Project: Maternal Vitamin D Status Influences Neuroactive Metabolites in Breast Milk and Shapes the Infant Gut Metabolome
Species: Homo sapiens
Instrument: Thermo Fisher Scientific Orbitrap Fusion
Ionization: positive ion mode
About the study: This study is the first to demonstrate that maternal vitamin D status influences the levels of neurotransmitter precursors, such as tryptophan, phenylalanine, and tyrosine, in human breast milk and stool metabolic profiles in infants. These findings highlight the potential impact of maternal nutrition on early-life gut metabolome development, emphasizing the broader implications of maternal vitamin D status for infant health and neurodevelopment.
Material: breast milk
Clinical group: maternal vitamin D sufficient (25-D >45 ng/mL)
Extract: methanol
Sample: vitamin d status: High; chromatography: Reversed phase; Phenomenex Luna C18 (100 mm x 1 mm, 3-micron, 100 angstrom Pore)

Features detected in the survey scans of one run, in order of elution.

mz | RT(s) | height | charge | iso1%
371.3677 | 1566 | 2.3e4 | - | -
525.3715 | 1566 | 2.6e4 | - | -
372.3034 | 1566 | 2.4e4 | - | -
434.3008 | 1566 | 2.3e4 | - | -
372.3031 | 1569 | 2.3e4 | - | -
371.2923 | 1569 | 2.7e4 | - | -
556.4409 | 1570 | 3.7e4 | - | -
328.2046 | 1570 | 3.6e4 | - | -
328.7010 | 1571 | 4.1e4 | - | -
539.4145 | 1571 | 1.9e4 | 1 | 32
557.4439 | 1572 | 1.3e4 | - | -
561.3964 | 1572 | 1.9e4 | 1 | 34
369.3187 | 1574 | 2.1e4 | - | -
147.0652 | 1575 | 1.1e5 | - | -
512.4150 | 1575 | 5.6e4 | - | -
523.8721 | 1575 | 5.4e4 | 1 | 51
309.1863 | 1575 | 2.3e4 | - | -
372.3036 | 1575 | 2.1e4 | - | -
459.3945 | 1575 | 1.9e4 | - | -
517.3703 | 1575 | 2.7e4 | - | -
371.3631 | 1576 | 2.1e4 | - | -
371.2834 | 1576 | 1.5e4 | - | -
495.3884 | 1576 | 2.6e4 | 1 | 39
513.4180 | 1577 | 1.8e4 | - | -
524.3733 | 1577 | 4.5e4 | - | -
372.3022 | 1577 | 2.9e4 | - | -
434.3008 | 1577 | 1.9e4 | - | -
372.3019 | 1579 | 2.1e4 | - | -
371.3537 | 1579 | 1.9e4 | - | -
289.2737 | 1579 | 1.3e4 | - | -
468.3890 | 1580 | 6.7e4 | 1 | 26
473.3444 | 1580 | 4.9e4 | 1 | 28
451.3625 | 1580 | 4.4e4 | 1 | 33
371.3444 | 1580 | 1.8e4 | - | -
371.2880 | 1580 | 1.8e4 | - | -
425.2142 | 1581 | 2.8e4 | - | -
371.3681 | 1581 | 2.6e4 | - | -
472.3318 | 1581 | 1.5e4 | - | -
195.0877 | 1581 | 1.0e5 | - | -
228.2322 | 1581 | 3.1e4 | 1 | 19
372.3027 | 1581 | 2.4e4 | - | -
403.2323 | 1583 | 4.7e4 | 1 | 24
340.2845 | 1583 | 3.0e4 | - | -
371.2637 | 1583 | 2.4e4 | 1 | 19
429.3183 | 1583 | 8.1e4 | - | -
407.3364 | 1583 | 5.5e4 | - | -
408.3396 | 1585 | 1.4e4 | - | -
430.3216 | 1587 | 1.6e4 | - | -
147.0652 | 1587 | 1.0e5 | - | -
508.5808 | 1587 | 1.8e4 | - | -
336.3260 | 1587 | 1.4e4 | - | -
363.3107 | 1587 | 1.1e5 | - | -
385.2922 | 1587 | 8.9e4 | 1 | 26
424.3629 | 1587 | 7.4e4 | 1 | 23
380.3365 | 1587 | 7.3e4 | 1 | 26
371.2272 | 1587 | 2.1e4 | - | -
434.3008 | 1587 | 1.9e4 | - | -
503.3586 | 1587 | 1.8e4 | - | -
371.3986 | 1587 | 1.7e4 | - | -
371.2818 | 1589 | 1.5e4 | - | -
341.2662 | 1589 | 8.8e4 | 1 | 22
336.3107 | 1589 | 5.0e4 | - | -
364.3141 | 1589 | 2.7e4 | - | -
320.2876 | 1589 | 1.9e4 | - | -
371.3533 | 1589 | 1.4e4 | - | -
319.2842 | 1591 | 1.1e5 | - | -
371.3007 | 1591 | 1.1e5 | 1 | 23
190.9573 | 1591 | 1.1e5 | - | -
434.3007 | 1592 | 1.7e4 | - | -
371.2830 | 1592 | 1.4e4 | - | -
275.2580 | 1592 | 6.8e4 | 1 | 19
147.0652 | 1593 | 1.0e5 | - | -
372.3038 | 1593 | 2.5e4 | - | -
371.2883 | 1593 | 2.3e4 | - | -
297.2401 | 1595 | 1.9e4 | - | -
371.3015 | 1596 | 1.1e5 | - | -
147.0652 | 1597 | 1.0e5 | - | -
434.3007 | 1597 | 2.2e4 | - | -
371.2879 | 1597 | 1.5e4 | - | -
371.2572 | 1597 | 1.4e4 | - | -
173.0784 | 1598 | 4.4e4 | - | -
371.4033 | 1599 | 1.6e4 | - | -
228.1243 | 1604 | 2.1e4 | - | -
186.2216 | 1605 | 2.4e4 | - | -
434.3009 | 1605 | 2.1e4 | - | -
443.3013 | 1605 | 1.8e4 | 2 | 74
371.4004 | 1605 | 1.5e4 | - | -
147.0652 | 1606 | 1.1e5 | - | -
371.3010 | 1606 | 1.1e5 | - | -
355.2840 | 1606 | 3.7e4 | - | -
338.2771 | 1606 | 2.0e4 | - | -
371.3687 | 1606 | 1.8e4 | - | -
371.2691 | 1606 | 1.4e4 | - | -
190.9573 | 1606 | 1.1e5 | - | -
207.1034 | 1606 | 1.5e4 | - | -
206.1056 | 1608 | 3.1e4 | - | -
337.2737 | 1610 | 8.3e4 | - | -
226.6189 | 1610 | 2.1e4 | - | -
263.2369 | 1610 | 2.0e4 | - | -
371.4010 | 1610 | 1.5e4 | - | -
371.3009 | 1611 | 1.1e5 | 1 | 21
403.2478 | 1612 | 1.5e4 | - | -
471.8305 | 1612 | 1.4e4 | - | -
371.3632 | 1612 | 1.6e4 | - | -
359.1519 | 1613 | 1.6e4 | - | -
434.3007 | 1613 | 1.8e4 | - | -
147.0652 | 1615 | 9.4e4 | - | -
371.2836 | 1617 | 1.4e4 | - | -
337.3465 | 1620 | 1.4e4 | - | -
371.2676 | 1621 | 1.4e4 | - | -
371.3035 | 1623 | 6.7e4 | - | -
371.3009 | 1624 | 1.0e5 | - | -
149.9308 | 1624 | 9.2e4 | - | -
335.1515 | 1624 | 8.5e4 | 1 | 18
364.2194 | 1624 | 7.6e4 | 1 | 19
459.3854 | 1624 | 3.1e4 | - | -
447.3680 | 1624 | 2.7e4 | - | -
503.4304 | 1624 | 1.9e4 | 1 | 35
251.0467 | 1624 | 1.9e4 | - | -
279.2318 | 1624 | 1.4e4 | - | -
147.9311 | 1625 | 9.5e4 | - | -
407.2785 | 1625 | 1.6e4 | - | -
371.2823 | 1627 | 1.4e4 | - | -
371.4012 | 1628 | 1.5e4 | - | -
206.1056 | 1628 | 2.6e4 | - | -
352.3211 | 1628 | 2.1e4 | - | -
377.2656 | 1628 | 1.4e4 | - | -
434.3005 | 1629 | 2.0e4 | - | -
355.2834 | 1629 | 1.5e4 | - | -
443.3015 | 1630 | 1.4e4 | - | -
226.6189 | 1631 | 1.5e4 | - | -
515.3549 | 1631 | 1.5e4 | - | -
372.3040 | 1633 | 2.5e4 | - | -
471.3290 | 1635 | 2.1e4 | - | -
147.0652 | 1636 | 8.5e4 | - | -
371.3681 | 1636 | 1.5e4 | - | -
536.6122 | 1637 | 2.8e4 | 1 | 43
371.3008 | 1637 | 1.1e5 | 1 | 21
366.2206 | 1638 | 1.6e4 | - | -
365.2172 | 1639 | 7.9e4 | 1 | 13
500.4213 | 1639 | 2.6e4 | - | -
434.3006 | 1639 | 2.2e4 | - | -
524.8709 | 1639 | 1.7e4 | - | -
383.2769 | 1639 | 1.4e4 | - | -
577.3946 | 1639 | 1.4e4 | - | -
533.3866 | 1640 | 3.0e4 | - | -
405.3211 | 1640 | 1.9e4 | - | -
427.3028 | 1640 | 1.8e4 | - | -
531.4074 | 1640 | 1.4e4 | - | -
474.3865 | 1640 | 1.4e4 | - | -
371.4031 | 1640 | 1.3e4 | - | -
526.4308 | 1640 | 1.3e4 | - | -
371.2624 | 1641 | 1.8e4 | - | -
371.3629 | 1641 | 1.8e4 | - | -
371.3289 | 1641 | 1.0e5 | - | -
147.0652 | 1641 | 8.7e4 | - | -
443.3340 | 1641 | 2.9e4 | 1 | 34
370.3137 | 1641 | 2.2e4 | - | -
459.3943 | 1641 | 2.2e4 | - | -
482.4044 | 1641 | 1.8e4 | - | -
288.2896 | 1641 | 1.4e4 | - | -
434.3006 | 1642 | 2.6e4 | - | -
438.3785 | 1644 | 1.7e4 | - | -
371.3479 | 1644 | 1.4e4 | - | -
367.1892 | 1646 | 2.4e4 | - | -
421.3520 | 1646 | 2.0e4 | - | -
394.3525 | 1646 | 1.7e4 | - | -
377.3256 | 1646 | 3.8e4 | - | -
399.3080 | 1647 | 2.7e4 | 1 | 25
371.3656 | 1649 | 1.4e4 | - | -
350.3265 | 1649 | 1.3e4 | - | -
371.3004 | 1649 | 7.7e4 | 1 | 23
146.9803 | 1650 | 9.5e4 | - | -
371.3358 | 1650 | 3.6e4 | - | -
355.2821 | 1650 | 2.6e4 | - | -
434.3008 | 1650 | 2.0e4 | - | -
403.3418 | 1650 | 1.7e4 | - | -
147.0652 | 1651 | 7.0e4 | - | -
478.3992 | 1651 | 5.3e4 | - | -
385.1668 | 1651 | 2.0e4 | - | -
486.3863 | 1652 | 1.3e4 | - | -
434.3001 | 1653 | 1.8e4 | - | -
481.2614 | 1653 | 1.4e4 | - | -
147.0652 | 1655 | 7.7e4 | - | -
500.4120 | 1655 | 3.7e4 | 1 | 44
371.2633 | 1657 | 1.7e4 | - | -
631.4590 | 1657 | 1.4e4 | - | -
139.9879 | 1657 | 1.1e5 | - | -
188.9576 | 1657 | 1.0e5 | - | -
434.3009 | 1658 | 2.4e4 | - | -
431.3016 | 1659 | 2.1e4 | - | -
452.3164 | 1659 | 1.4e4 | 2 | 64
371.3007 | 1660 | 7.8e4 | 1 | 23
235.6339 | 1662 | 2.4e4 | - | -
465.3781 | 1662 | 1.3e4 | - | -
434.3005 | 1663 | 2.2e4 | - | -
577.3946 | 1663 | 1.8e4 | - | -
256.2635 | 1664 | 1.0e5 | 1 | 19
487.3605 | 1664 | 1.9e4 | - | -
371.3651 | 1664 | 1.5e4 | - | -
371.2996 | 1664 | 5.0e4 | 1 | 32
371.2615 | 1667 | 1.5e4 | - | -
443.3341 | 1668 | 2.8e4 | 1 | 22
385.1669 | 1668 | 1.5e4 | - | -
129.0546 | 1671 | 8.9e4 | - | -
547.4384 | 1671 | 1.4e4 | - | -
371.3006 | 1671 | 6.2e4 | - | -
434.3007 | 1671 | 2.4e4 | - | -
399.3081 | 1671 | 2.4e4 | - | -
479.3397 | 1671 | 1.9e4 | - | -
605.4256 | 1671 | 1.5e4 | - | -
573.4542 | 1671 | 1.4e4 | - | -
147.0652 | 1673 | 6.8e4 | - | -
333.2999 | 1673 | 2.3e4 | - | -
129.0546 | 1674 | 8.0e4 | - | -
147.0651 | 1675 | 6.0e4 | - | -
596.4395 | 1676 | 2.3e4 | - | -
371.3642 | 1676 | 1.6e4 | - | -
235.6339 | 1676 | 3.4e4 | 2 | 15
255.2318 | 1676 | 1.8e4 | - | -
147.0651 | 1679 | 5.5e4 | - | -
371.2273 | 1679 | 1.4e4 | 1 | 29
372.3040 | 1680 | 1.4e4 | - | -
353.3778 | 1680 | 7.6e4 | - | -
359.2443 | 1680 | 6.4e4 | 2 | 51
473.3836 | 1680 | 4.2e4 | - | -
625.5573 | 1680 | 4.1e4 | 1 | 41
360.2421 | 1680 | 3.4e4 | 2 | 48
524.3821 | 1680 | 3.1e4 | 2 | 68
545.4230 | 1680 | 2.3e4 | - | -
239.2369 | 1680 | 2.1e4 | - | -
335.3672 | 1680 | 1.6e4 | - | -
257.2475 | 1680 | 1.4e4 | - | -
595.4051 | 1680 | 1.3e4 | - | -
596.9409 | 1681 | 1.9e4 | 1 | 48
236.1299 | 1682 | 4.9e4 | 2 | 30
451.8150 | 1682 | 1.8e4 | - | -
190.0009 | 1682 | 1.4e4 | - | -
371.3291 | 1683 | 8.6e4 | - | -
129.0546 | 1683 | 7.5e4 | - | -
235.6339 | 1683 | 3.3e4 | - | -
647.5080 | 1684 | 3.8e4 | 1 | 46
371.3420 | 1684 | 1.3e4 | - | -
371.3008 | 1685 | 5.5e4 | 1 | 27
147.0652 | 1685 | 6.3e4 | - | -
149.9307 | 1687 | 7.8e4 | - | -
147.0651 | 1687 | 5.6e4 | - | -
146.9803 | 1688 | 1.1e5 | - | -
434.3009 | 1688 | 2.2e4 | - | -
146.9803 | 1689 | 1.1e5 | - | -
129.0546 | 1689 | 7.4e4 | - | -
147.0651 | 1691 | 5.1e4 | - | -
146.9803 | 1693 | 1.1e5 | - | -
147.9311 | 1694 | 1.0e5 | - | -
147.0652 | 1694 | 5.7e4 | - | -
354.3813 | 1694 | 1.9e4 | - | -
471.3681 | 1694 | 1.6e4 | - | -
149.9307 | 1695 | 1.0e5 | - | -
337.1672 | 1695 | 3.3e4 | - | -
282.2791 | 1696 | 8.9e4 | 1 | 21
111.0204 | 1698 | 8.4e4 | - | -
147.0651 | 1700 | 5.0e4 | - | -
146.9803 | 1702 | 1.1e5 | - | -
147.0652 | 1702 | 5.1e4 | - | -
434.3009 | 1704 | 2.7e4 | 1 | 17
625.5573 | 1704 | 2.2e4 | - | -
353.2663 | 1704 | 1.9e4 | - | -
417.3213 | 1704 | 1.4e4 | - | -
631.4591 | 1704 | 1.4e4 | - | -
339.2893 | 1708 | 8.0e4 | 1 | 20
485.3837 | 1708 | 4.5e4 | - | -
543.4075 | 1708 | 3.3e4 | 1 | 37
357.2999 | 1708 | 3.0e4 | 1 | 26
434.3009 | 1708 | 3.0e4 | - | -
583.3145 | 1708 | 1.7e4 | - | -
547.4387 | 1708 | 1.6e4 | - | -
147.9311 | 1709 | 9.9e4 | - | -
371.3668 | 1710 | 1.3e4 | - | -
520.4331 | 1711 | 2.6e4 | - | -
371.3368 | 1711 | 1.6e4 | - | -
129.0546 | 1712 | 6.2e4 | - | -
281.2475 | 1712 | 2.1e4 | - | -
149.9307 | 1713 | 9.6e4 | - | -
147.9311 | 1713 | 9.4e4 | - | -
371.3289 | 1713 | 6.2e4 | - | -
129.0546 | 1713 | 5.6e4 | - | -
416.3733 | 1713 | 5.4e4 | 1 | 25
147.0652 | 1713 | 4.4e4 | - | -
559.4022 | 1713 | 2.6e4 | 1 | 38
470.4202 | 1713 | 1.7e4 | - | -
339.1625 | 1713 | 1.4e4 | - | -
519.3442 | 1713 | 1.4e4 | - | -
429.3686 | 1713 | 1.4e4 | - | -
488.3474 | 1713 | 1.3e4 | - | -
165.9417 | 1714 | 1.6e4 | - | -
167.9413 | 1715 | 1.7e4 | - | -
145.9855 | 1715 | 1.5e4 | - | -
501.3758 | 1716 | 1.3e4 | - | -
371.2939 | 1716 | 1.3e4 | - | -
147.0651 | 1718 | 3.8e4 | - | -
425.2872 | 1718 | 1.3e4 | - | -
504.3736 | 1718 | 1.6e4 | 1 | 18
371.2273 | 1718 | 1.4e4 | - | -
147.0652 | 1719 | 4.7e4 | - | -
147.9311 | 1720 | 7.3e4 | - | -
354.3366 | 1720 | 1.5e4 | - | -
413.3236 | 1724 | 2.7e4 | - | -
391.3417 | 1724 | 2.3e4 | - | -
633.4539 | 1724 | 1.8e4 | 1 | 37
322.3104 | 1724 | 1.7e4 | - | -
525.2875 | 1724 | 1.7e4 | - | -
408.3683 | 1724 | 1.5e4 | - | -
459.3946 | 1725 | 1.4e4 | - | -
111.0203 | 1725 | 7.3e4 | - | -
123.9644 | 1725 | 1.7e4 | - | -
434.3007 | 1727 | 1.4e4 | - | -
125.0903 | 1729 | 1.4e4 | - | -
589.4280 | 1731 | 3.0e4 | 1 | 42
434.3009 | 1731 | 2.2e4 | - | -
616.4670 | 1731 | 1.8e4 | - | -
391.2033 | 1731 | 1.3e4 | - | -
605.4016 | 1731 | 1.3e4 | 1 | 33
617.4800 | 1732 | 3.6e4 | 1 | 41
584.4726 | 1732 | 2.0e4 | 1 | 40
545.4020 | 1736 | 3.8e4 | 1 | 30
146.9803 | 1737 | 1.1e5 | - | -
463.3780 | 1737 | 1.0e5 | - | -
371.3288 | 1737 | 5.4e4 | - | -
147.0652 | 1737 | 4.0e4 | - | -
121.9662 | 1737 | 3.6e4 | - | -
540.4464 | 1737 | 2.2e4 | - | -
434.3010 | 1737 | 1.7e4 | - | -
488.3472 | 1737 | 1.5e4 | - | -
494.5657 | 1737 | 1.3e4 | - | -
307.1900 | 1738 | 7.3e4 | - | -
129.0546 | 1738 | 4.9e4 | - | -
308.1878 | 1738 | 3.1e4 | - | -
327.7032 | 1738 | 2.8e4 | - | -
371.3327 | 1738 | 2.3e4 | - | -
496.4205 | 1738 | 2.1e4 | - | -
479.3937 | 1738 | 1.9e4 | - | -
129.0546 | 1740 | 4.3e4 | - | -
503.3703 | 1740 | 5.3e4 | 1 | 29
501.3758 | 1740 | 4.7e4 | 1 | 34
464.3813 | 1740 | 3.1e4 | - | -
182.0093 | 1741 | 2.0e4 | - | -
111.0203 | 1742 | 6.8e4 | - | -
457.3498 | 1744 | 6.9e4 | 1 | 24
452.3945 | 1744 | 2.4e4 | 1 | 23
371.2966 | 1744 | 1.6e4 | - | -
435.3678 | 1745 | 2.5e4 | - | -
111.0203 | 1746 | 5.6e4 | - | -
391.3417 | 1747 | 3.8e4 | 1 | 27
121.9662 | 1747 | 3.2e4 | - | -
531.4074 | 1749 | 1.3e4 | - | -
413.3236 | 1750 | 3.9e4 | 1 | 27
347.3156 | 1750 | 3.0e4 | - | -
408.3683 | 1750 | 1.9e4 | - | -
365.1573 | 1750 | 1.9e4 | - | -
129.0546 | 1752 | 4.0e4 | 1 | 10
603.4823 | 1752 | 8.2e4 | - | -
503.3704 | 1752 | 5.3e4 | - | -
147.0652 | 1752 | 3.6e4 | - | -
369.2977 | 1752 | 3.5e4 | - | -
615.4646 | 1752 | 3.1e4 | 1 | 39
543.4076 | 1752 | 3.1e4 | - | -
303.2894 | 1752 | 2.1e4 | - | -
434.3011 | 1752 | 1.9e4 | - | -
500.4212 | 1752 | 1.8e4 | - | -
523.6003 | 1752 | 1.7e4 | - | -
577.3949 | 1752 | 1.4e4 | - | -
182.0093 | 1756 | 1.9e4 | - | -
329.3243 | 1756 | 1.7e4 | - | -
459.3946 | 1757 | 1.3e4 | - | -
328.3210 | 1757 | 5.9e4 | - | -
129.0546 | 1757 | 4.0e4 | - | -
307.6914 | 1757 | 2.3e4 | - | -
459.3856 | 1757 | 1.8e4 | - | -
434.3009 | 1757 | 1.6e4 | - | -
523.8726 | 1757 | 1.5e4 | 1 | 54
111.0203 | 1758 | 6.5e4 | - | -
439.3204 | 1758 | 2.2e4 | - | -
434.3011 | 1764 | 2.1e4 | - | -
616.4672 | 1764 | 1.8e4 | - | -
618.4826 | 1764 | 1.7e4 | - | -
471.3680 | 1764 | 1.7e4 | - | -
500.4212 | 1764 | 1.4e4 | - | -
146.9803 | 1765 | 1.1e5 | - | -
371.3003 | 1765 | 1.8e4 | - | -
371.2967 | 1766 | 1.3e4 | - | -
146.9803 | 1768 | 1.1e5 | - | -
132.1020 | 1769 | 2.0e4 | - | -
217.1046 | 1770 | 1.1e5 | 1 | 9
550.6282 | 1770 | 9.1e4 | 1 | 38
349.1833 | 1770 | 7.3e4 | - | -
351.3621 | 1770 | 6.4e4 | 1 | 25
393.2094 | 1770 | 5.7e4 | 1 | 17
454.4253 | 1770 | 5.5e4 | 1 | 32
481.3884 | 1770 | 5.3e4 | 1 | 27
620.5087 | 1770 | 5.0e4 | 1 | 45
